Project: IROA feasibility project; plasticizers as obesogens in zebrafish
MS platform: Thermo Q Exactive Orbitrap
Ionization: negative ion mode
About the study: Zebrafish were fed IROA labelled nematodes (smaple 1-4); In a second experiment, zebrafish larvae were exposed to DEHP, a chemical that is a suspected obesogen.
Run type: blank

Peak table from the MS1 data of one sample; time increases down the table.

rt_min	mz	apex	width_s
6.64	123.031	8.6e3	4
6.64	154.898	8.8e3	9
6.64	88.901	3.5e4	6
6.64	217.047	8.8e3	7
6.65	105.019	2.5e4	61
6.65	201.051	1.9e4	4
6.65	246.037	8.6e3	6
6.66	85.012	1.6e4	4
6.66	113.017	9.6e3	6
6.66	313.946	8.6e3	2
6.67	127.999	1.7e4	9
6.67	147.964	8.7e3	2
6.67	130.051	1.3e4	2
6.67	130.998	1.0e4	2
6.67	165.030	1.3e4	3
6.67	204.015	1.1e4	2
6.68	112.989	3.7e4	2
6.68	115.004	1.2e4	1
6.68	299.063	1.2e4	2
6.68	92.007	7.1e4	2
6.68	198.895	1.7e4	8
6.68	92.974	9.8e3	3
6.69	153.030	6.4e4	66
6.69	145.026	3.3e4	70
6.69	183.041	2.9e4	56
6.69	210.997	8.9e3	11
6.69	89.010	5.1e4	9
6.69	172.036	1.0e4	2
6.69	126.020	5.0e4	64
6.69	89.076	3.7e4	1
6.69	226.047	2.6e4	22
6.69	173.056	2.1e4	31
6.69	200.985	1.5e4	2
6.69	249.063	8.9e3	3
6.69	124.023	8.9e3	3
6.70	143.010	1.5e4	4
6.70	536.897	1.2e4	3
6.70	208.036	8.5e3	2
6.70	160.976	1.1e4	2
6.70	142.062	9.1e3	3
6.70	100.023	8.5e3	2
6.71	92.007	7.0e4	2
6.71	97.040	6.4e4	14
6.71	89.024	3.3e4	8
6.71	101.035	1.7e4	51
6.71	118.041	1.2e4	1
6.71	90.019	1.1e4	2
6.71	121.004	9.0e3	2
6.72	117.030	1.9e4	15
6.72	200.934	1.2e4	2
6.72	167.991	1.1e4	2
6.73	138.965	1.1e4	2
6.73	204.980	8.6e3	5
6.74	132.995	1.3e4	2
6.74	88.899	4.7e4	1
6.74	89.075	5.6e4	3
6.74	91.094	1.4e4	3
6.74	144.041	1.2e4	1
6.75	78.958	2.0e4	116
6.75	206.057	8.8e3	3
6.76	88.901	2.8e4	3
6.76	92.007	7.6e4	9
6.76	124.015	1.8e4	6
6.76	154.898	1.2e4	1
6.76	189.015	1.0e4	1
6.76	300.902	8.8e3	12
6.76	91.030	2.1e4	18
6.76	256.057	1.4e4	7
6.76	174.041	1.1e4	2
6.76	205.073	1.0e4	2
6.76	203.057	1.0e4	4
6.77	128.035	3.1e4	73
6.77	238.878	1.4e4	5
6.77	240.063	9.0e3	3
6.77	162.067	8.5e3	3
6.77	216.940	8.4e3	6
6.77	135.020	2.7e4	50
6.77	186.052	1.9e4	37
6.77	142.026	1.6e4	5
6.77	165.030	1.3e4	3
6.77	286.934	1.1e4	7
6.78	210.052	2.5e4	47
6.78	214.047	1.7e4	24
6.78	127.997	1.4e4	8
6.79	115.051	1.8e4	12
6.79	129.031	7.8e4	74
6.79	244.058	9.8e3	4
6.79	88.899	4.3e4	2
6.79	112.989	3.9e4	2
6.79	90.912	1.1e4	2
6.80	271.068	1.2e4	1
6.80	180.041	5.1e4	73
6.80	162.031	1.8e4	7
6.80	154.026	1.7e4	13
6.80	230.042	1.2e4	2
6.80	238.931	1.2e4	1
6.81	95.025	5.6e4	24
6.81	85.012	1.5e4	5
6.81	143.009	1.1e4	3
6.81	245.041	9.5e3	2
